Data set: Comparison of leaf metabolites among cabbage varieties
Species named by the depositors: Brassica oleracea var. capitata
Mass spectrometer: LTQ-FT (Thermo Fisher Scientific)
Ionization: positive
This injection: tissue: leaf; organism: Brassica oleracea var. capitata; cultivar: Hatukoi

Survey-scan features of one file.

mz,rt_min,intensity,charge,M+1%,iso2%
199.029,23.87,8.6e3,-,-,-
614.205,23.87,8.2e3,-,-,-
309.997,23.90,1.2e4,-,-,-
834.909,23.90,7.4e3,-,-,-
224.185,23.95,1.8e4,-,-,-
249.206,23.98,1.4e4,-,-,-
294.264,23.98,9.6e3,-,-,-
381.035,24.02,3.1e4,-,-,-
142.097,24.02,9.2e3,-,-,-
657.264,24.02,8.8e3,-,-,-
772.265,24.05,2.2e4,-,-,-
224.185,24.05,2.1e4,-,-,-
727.362,24.05,1.0e4,-,-,-
811.877,24.05,7.2e3,-,-,-
531.170,24.08,3.1e4,-,-,-
819.415,24.08,1.2e4,-,-,-
609.233,24.08,7.6e3,-,-,-
249.206,24.12,1.8e4,-,-,-
818.371,24.12,7.4e3,-,-,-
382.029,24.17,2.0e4,-,-,-
207.159,24.17,8.2e3,-,-,-
457.206,24.23,4.5e4,-,-,-
612.289,24.30,1.5e4,-,-,-
546.278,24.33,8.6e3,-,-,-
1495.792,24.38,1.6e4,-,-,-
308.000,24.41,1.3e4,-,-,-
324.207,24.45,9.6e3,-,-,-
267.236,24.45,8.2e3,-,-,-
834.520,24.48,9.3e3,-,-,-
379.045,24.48,8.2e3,-,-,-
501.093,24.51,5.9e4,-,-,-
811.901,24.51,1.3e4,-,-,-
457.290,24.55,5.6e4,-,-,-
382.029,24.55,2.0e4,-,-,-
1124.599,24.55,8.4e3,-,-,-
470.356,24.60,2.9e4,-,-,-
1101.763,24.60,7.8e3,-,-,-
539.617,24.63,1.5e4,-,-,-
309.997,24.63,1.3e4,-,-,-
812.418,24.63,9.4e3,-,-,-
611.263,24.63,7.2e3,-,-,-
811.376,24.66,2.3e4,-,-,-
381.035,24.69,2.7e4,-,-,-
249.206,24.69,1.6e4,-,-,-
379.029,24.69,1.2e4,-,-,-
266.232,24.73,5.0e4,-,-,-
469.347,24.73,8.4e3,-,-,-
811.401,24.76,2.3e4,-,-,-
609.234,24.76,8.3e3,-,-,-
610.274,24.87,2.0e4,-,-,-
198.185,24.87,1.3e4,-,-,-
381.035,24.91,2.6e4,-,-,-
551.351,24.94,2.9e4,-,-,-
541.281,24.94,2.0e4,-,-,-
540.593,24.94,1.1e4,-,-,-
207.159,24.97,7.3e3,-,-,-
278.045,25.02,8.6e3,-,-,-
309.997,25.09,1.2e4,-,-,-
1118.764,25.12,1.2e4,-,-,-
223.509,25.15,1.0e4,-,-,-
978.262,25.18,3.0e4,-,-,-
1101.736,25.18,1.1e4,-,-,-
224.186,25.24,1.6e4,-,-,-
493.116,25.24,1.4e4,-,-,-
811.878,25.24,8.1e3,-,-,-
308.000,25.27,1.9e4,-,-,-
610.296,25.27,1.5e4,-,-,-
249.206,25.30,1.8e4,-,-,-
834.520,25.30,1.1e4,-,-,-
811.440,25.30,7.9e3,-,-,-
551.351,25.34,2.9e4,2,60,-
612.288,25.34,1.2e4,-,-,-
619.276,25.37,5.8e4,-,-,-
641.270,25.37,1.5e4,-,-,-
199.029,25.37,1.4e4,-,-,-
635.271,25.37,1.4e4,-,-,-
239.211,25.37,9.4e3,-,-,-
309.997,25.40,1.4e4,-,-,-
819.414,25.40,7.6e3,-,-,-
382.029,25.45,2.2e4,-,-,-
142.097,25.45,1.0e4,-,-,-
379.044,25.45,8.3e3,-,-,-
626.279,25.45,7.4e3,-,-,-
707.185,25.52,1.9e4,-,-,-
810.453,25.52,1.0e4,-,-,-
948.313,25.55,5.3e4,1,42,-
381.035,25.55,2.6e4,-,-,-
737.228,25.58,4.2e4,-,-,-
540.604,25.58,1.1e4,-,-,-
640.286,25.58,9.2e3,-,-,-
1123.719,25.62,8.7e3,-,-,-
380.037,25.65,1.4e4,-,-,-
1119.657,25.70,1.0e4,-,-,-
978.324,25.70,1.0e4,-,-,-
294.264,25.70,8.4e3,-,-,-
737.195,25.73,8.0e3,-,-,-
308.000,25.77,1.2e4,-,-,-
381.035,25.80,3.5e4,-,-,-
380.022,25.80,2.2e4,-,-,-
359.744,25.80,1.1e4,-,-,-
611.277,25.80,9.3e3,-,-,-
382.029,25.83,2.4e4,-,-,-
199.029,25.83,1.2e4,-,-,-
249.206,25.87,1.7e4,-,-,-
1495.789,25.87,1.6e4,-,-,-
199.029,25.95,1.4e4,-,-,-
1101.737,25.95,1.0e4,-,-,-
541.281,25.98,2.5e4,-,-,-
533.065,25.98,2.2e4,-,-,-
657.264,26.02,7.3e3,-,-,-
551.351,26.08,2.5e4,-,-,-
811.879,26.08,7.3e3,-,-,-
843.453,26.13,1.0e4,-,-,-
223.507,26.13,8.8e3,-,-,-
381.035,26.17,3.4e4,-,-,-
834.521,26.20,1.1e4,-,-,-
1104.701,26.23,1.2e4,-,-,-
324.207,26.23,9.1e3,-,-,-
239.212,26.23,7.7e3,-,-,-
711.495,26.27,9.4e3,-,-,-
380.037,26.30,1.7e4,-,-,-
1133.744,26.35,1.0e4,-,-,-
224.185,26.38,2.2e4,-,-,-
702.506,26.38,1.1e4,-,-,-
469.339,26.38,9.6e3,-,-,-
1141.658,26.38,7.8e3,-,-,-
811.440,26.45,7.4e3,-,-,-
380.041,26.48,1.1e4,-,-,-
818.395,26.51,1.0e4,2,67,-
540.927,26.51,7.6e3,-,-,-
224.185,26.56,5.0e4,-,-,-
381.035,26.60,2.8e4,-,-,-
850.544,26.60,1.3e4,-,-,-
266.232,26.63,4.5e4,-,-,-
610.211,26.63,1.7e4,-,-,-
613.211,26.63,8.7e3,-,-,-
978.322,26.66,4.5e4,-,-,-
379.044,26.70,1.0e4,-,-,-
381.035,26.73,3.2e4,-,-,-
249.206,26.73,1.5e4,-,-,-
579.269,26.73,8.3e3,-,-,-
309.997,26.78,1.2e4,-,-,-
142.097,26.84,1.1e4,-,-,-
811.876,26.84,9.2e3,-,-,-
377.046,26.84,7.0e3,-,-,-
382.029,26.88,2.8e4,-,-,-
381.035,26.88,2.7e4,-,-,-
308.000,26.88,1.6e4,-,-,-
199.029,26.88,1.3e4,-,-,-
1124.600,26.88,8.3e3,-,-,-
224.185,26.91,1.8e4,-,-,-
545.943,26.91,1.0e4,-,-,-
611.261,26.91,8.3e3,-,-,-
640.286,26.94,1.1e4,-,-,-
810.954,26.99,7.7e3,-,-,-
249.206,27.03,1.9e4,-,-,-
540.604,27.03,9.1e3,-,-,-
380.038,27.08,1.5e4,-,-,-
376.021,27.08,8.8e3,-,-,-
266.232,27.11,5.1e4,-,-,-
309.997,27.11,1.5e4,-,-,-
609.234,27.11,7.4e3,-,-,-
224.185,27.14,2.3e4,-,-,-
810.938,27.14,1.8e4,-,-,-
1133.739,27.14,1.0e4,-,-,-
843.454,27.21,1.4e4,-,-,-
728.522,27.21,8.7e3,-,-,-
391.284,27.21,8.1e3,-,-,-
381.035,27.24,2.8e4,-,-,-
324.207,27.29,9.1e3,-,-,-
818.370,27.29,7.2e3,-,-,-
541.281,27.32,2.4e4,-,-,-
142.097,27.32,1.1e4,-,-,-
711.495,27.32,1.1e4,-,-,-
707.464,27.32,8.0e3,-,-,-
378.039,27.36,4.8e4,-,-,-
551.852,27.36,1.9e4,-,-,-
381.035,27.39,2.7e4,-,-,-
359.750,27.39,1.1e4,-,-,-
686.482,27.42,8.0e3,-,-,-
469.361,27.42,7.4e3,-,-,-
540.928,27.42,7.4e3,-,-,-
1495.783,27.45,1.7e4,-,-,-
142.097,27.45,1.4e4,-,-,-
1126.686,27.45,8.9e3,-,-,-
382.029,27.50,2.6e4,-,-,-
541.273,27.50,7.5e3,-,-,-
377.047,27.54,7.1e3,-,-,-
308.000,27.57,1.4e4,-,-,-
834.408,27.60,1.0e4,-,-,-
381.035,27.64,2.9e4,1,30,-
249.206,27.64,1.8e4,-,-,-
1123.718,27.64,7.7e3,-,-,-
379.034,27.67,1.6e4,-,-,-
1102.621,27.67,1.1e4,-,-,-
1124.599,27.67,1.1e4,-,-,-
239.212,27.67,9.7e3,-,-,-
818.899,27.67,9.6e3,-,-,-
551.351,27.75,2.5e4,-,-,-
198.185,27.75,1.1e4,-,-,-
711.496,27.78,1.4e4,-,-,-
308.000,27.78,1.2e4,-,-,-
811.877,27.78,1.0e4,-,-,-
1119.768,27.78,7.5e3,-,-,-
266.233,27.82,3.7e4,-,-,-
540.593,27.82,7.9e3,-,-,-
382.029,27.85,2.3e4,-,-,-
811.919,27.88,3.6e4,-,-,-
142.097,27.96,1.1e4,-,-,-
223.515,27.96,1.1e4,-,-,-
324.206,27.96,1.0e4,-,-,-
235.173,27.96,8.8e3,-,-,-
224.185,28.00,2.0e4,-,-,-
142.097,28.10,1.2e4,-,-,-
469.339,28.10,1.0e4,-,-,-
611.263,28.10,7.8e3,-,-,-
382.029,28.13,2.2e4,-,-,-
1495.794,28.13,1.7e4,-,-,-
241.074,28.13,1.5e4,-,-,-
610.305,28.13,8.9e3,-,-,-
381.035,28.18,3.2e4,-,-,-
309.997,28.22,1.4e4,-,-,-
811.439,28.22,7.6e3,-,-,-
198.185,28.25,1.3e4,-,-,-
308.000,28.35,1.9e4,-,-,-
1495.789,28.35,1.8e4,-,-,-
608.267,28.35,1.0e4,-,-,-
726.379,28.46,9.9e3,-,-,-
579.270,28.46,8.0e3,-,-,-
834.909,28.49,9.9e3,-,-,-
657.265,28.53,7.9e3,-,-,-
382.029,28.56,2.2e4,-,-,-
249.206,28.56,2.1e4,-,-,-
711.495,28.56,1.2e4,-,-,-
640.286,28.56,1.1e4,-,-,-
810.874,28.61,4.0e4,1,20,-
380.038,28.61,1.7e4,-,-,-
223.512,28.61,9.3e3,-,-,-
381.035,28.68,3.1e4,-,-,-
1141.657,28.68,1.0e4,-,-,-
1118.764,28.71,1.1e4,-,-,-
224.185,28.75,1.9e4,-,-,-
142.097,28.75,1.1e4,-,-,-
223.514,28.78,9.1e3,-,-,-
377.047,28.78,7.3e3,-,-,-
1101.735,28.83,1.0e4,-,-,-
381.035,28.86,3.4e4,-,-,-
377.032,28.86,1.6e4,-,-,-
308.000,28.90,1.9e4,-,-,-
609.234,28.90,8.4e3,-,-,-
469.348,28.90,8.4e3,-,-,-
382.029,28.93,2.3e4,-,-,-
850.544,28.93,1.4e4,-,-,-
235.173,28.93,7.3e3,-,-,-
843.454,28.96,1.2e4,-,-,-
382.029,29.05,2.2e4,-,-,-
324.207,29.05,1.1e4,-,-,-
834.907,29.05,8.3e3,-,-,-
1119.768,29.08,8.5e3,-,-,-
613.211,29.08,7.5e3,-,-,-
379.043,29.11,9.0e3,-,-,-
812.418,29.14,1.5e4,-,-,-
142.097,29.14,1.2e4,-,-,-
1104.704,29.14,1.1e4,-,-,-
540.604,29.14,9.4e3,-,-,-
249.206,29.18,1.7e4,-,-,-
224.185,29.21,1.7e4,-,-,-
818.396,29.21,9.6e3,-,-,-
1124.600,29.21,9.4e3,-,-,-
381.035,29.29,3.0e4,-,-,-
382.029,29.29,2.3e4,-,-,-
1126.685,29.29,1.1e4,-,-,-
728.521,29.29,1.0e4,-,-,-
198.185,29.29,9.9e3,-,-,-
241.074,29.33,1.1e4,-,-,-
239.212,29.33,9.4e3,-,-,-
308.000,29.36,1.7e4,-,-,-
199.029,29.36,1.3e4,-,-,-
611.263,29.36,7.6e3,-,-,-
1123.612,29.48,9.8e3,-,-,-
611.277,29.48,9.3e3,-,-,-
546.277,29.48,8.3e3,-,-,-
207.159,29.48,7.0e3,-,-,-
380.038,29.54,1.5e4,-,-,-
493.117,29.54,1.5e4,-,-,-
541.615,29.61,1.2e4,-,-,-
1104.706,29.61,1.1e4,-,-,-
612.289,29.61,8.7e3,-,-,-
377.046,29.64,1.0e4,-,-,-
540.928,29.64,8.9e3,-,-,-
224.185,29.73,1.4e4,-,-,-
1141.657,29.79,9.3e3,-,-,-
810.372,29.83,4.9e4,-,-,-
811.902,29.83,1.9e4,-,-,-
834.407,29.83,1.1e4,-,-,-
1104.705,29.86,1.3e4,-,-,-
308.000,29.94,1.5e4,-,-,-
241.074,29.94,1.4e4,-,-,-
541.273,29.94,1.0e4,-,-,-
198.185,29.98,7.5e3,-,-,-
611.277,29.98,7.1e3,-,-,-
249.206,30.01,1.8e4,-,-,-
469.360,30.08,7.0e3,-,-,-
142.097,30.13,1.1e4,-,-,-
541.281,30.16,2.8e4,-,-,-
629.260,30.16,2.0e4,-,-,-
687.495,30.19,1.2e4,-,-,-
728.521,30.19,1.0e4,-,-,-
626.279,30.19,9.6e3,-,-,-
381.035,30.23,3.1e4,-,-,-
382.029,30.23,2.7e4,-,-,-
540.604,30.23,1.1e4,-,-,-
1141.655,30.23,7.3e3,-,-,-
235.185,30.23,7.1e3,-,-,-
308.000,30.26,2.2e4,-,-,-
309.997,30.26,1.5e4,-,-,-
610.295,30.26,1.4e4,-,-,-
241.074,30.26,1.1e4,-,-,-
834.521,30.26,9.6e3,-,-,-
224.185,30.29,1.9e4,-,-,-
640.286,30.29,9.4e3,-,-,-
610.260,30.34,2.5e4,-,-,-
819.415,30.34,8.8e3,-,-,-
609.234,30.34,7.9e3,-,-,-
612.289,30.37,1.2e4,-,-,-
378.039,30.41,4.9e4,1,18,-
726.345,30.44,8.3e3,-,-,-
625.275,30.51,2.9e4,-,-,-
551.351,30.51,2.4e4,-,-,-
712.499,30.51,7.9e3,-,-,-
609.269,30.56,5.5e4,1,37,-
142.097,30.56,1.2e4,-,-,-
376.042,30.62,4.8e4,-,-,-
241.074,30.62,1.3e4,-,-,-
1101.764,30.66,7.8e3,-,-,-
811.440,30.69,8.0e3,-,-,-
810.453,30.72,9.2e3,2,81,-
1119.766,30.81,8.5e3,-,-,-
381.035,30.84,3.1e4,1,30,-
1101.736,30.84,1.1e4,-,-,-
1141.656,30.84,9.3e3,-,-,-
266.232,30.87,4.4e4,-,-,-
1124.602,30.87,9.4e3,-,-,-
843.454,30.90,1.7e4,-,-,-
728.522,30.90,8.3e3,-,-,-
244.190,30.99,3.3e4,-,-,-
142.097,30.99,9.0e3,-,-,-
708.467,31.02,9.4e3,-,-,-
726.345,31.02,6.9e3,-,-,-
540.927,31.05,7.2e3,-,-,-
381.035,31.10,3.0e4,-,-,-
308.000,31.13,1.8e4,-,-,-
641.270,31.13,1.8e4,-,-,-
811.440,31.13,9.5e3,-,-,-
224.185,31.20,1.5e4,-,-,-
812.418,31.23,1.4e4,-,-,-
377.046,31.23,7.6e3,-,-,-
1147.755,31.27,9.9e3,-,-,-
545.943,31.32,1.1e4,-,-,-
142.097,31.38,1.1e4,-,-,-
391.284,31.38,1.0e4,-,-,-
812.422,31.38,9.5e3,-,-,-
266.232,31.41,4.6e4,-,-,-
726.377,31.45,9.0e3,-,-,-
1133.740,31.48,1.3e4,-,-,-
223.523,31.48,1.0e4,-,-,-
611.263,31.48,8.8e3,-,-,-
811.401,31.51,2.2e4,-,-,-
249.206,31.51,2.0e4,-,-,-
1120.653,31.51,7.7e3,-,-,-
378.039,31.55,5.1e4,-,-,-
381.035,31.55,3.3e4,-,-,-
626.279,31.55,7.5e3,-,-,-
308.000,31.58,2.3e4,-,-,-
382.029,31.58,2.2e4,-,-,-
199.029,31.61,9.6e3,-,-,-
704.521,31.61,8.2e3,-,-,-
811.876,31.61,7.2e3,-,-,-
224.185,31.64,1.5e4,-,-,-
309.997,31.64,1.5e4,-,-,-
695.465,31.64,1.0e4,-,-,-
811.438,31.64,7.7e3,-,-,-
377.046,31.68,1.1e4,-,-,-
851.547,31.68,1.0e4,-,-,-
324.207,31.68,7.0e3,-,-,-
495.114,31.71,1.6e4,-,-,-
469.347,31.74,1.4e4,-,-,-
1147.756,31.78,9.8e3,-,-,-
224.185,31.81,1.7e4,-,-,-
810.436,31.81,1.7e4,-,-,-
608.267,31.81,1.2e4,-,-,-
834.407,31.81,8.6e3,-,-,-
610.296,31.88,1.7e4,-,-,-
1101.618,31.88,1.4e4,-,-,-
811.901,31.91,9.9e3,-,-,-
142.097,31.94,1.5e4,-,-,-
1146.754,31.94,1.5e4,-,-,-
818.396,31.94,1.0e4,-,-,-
239.212,31.94,9.1e3,-,-,-
223.524,32.04,1.0e4,-,-,-
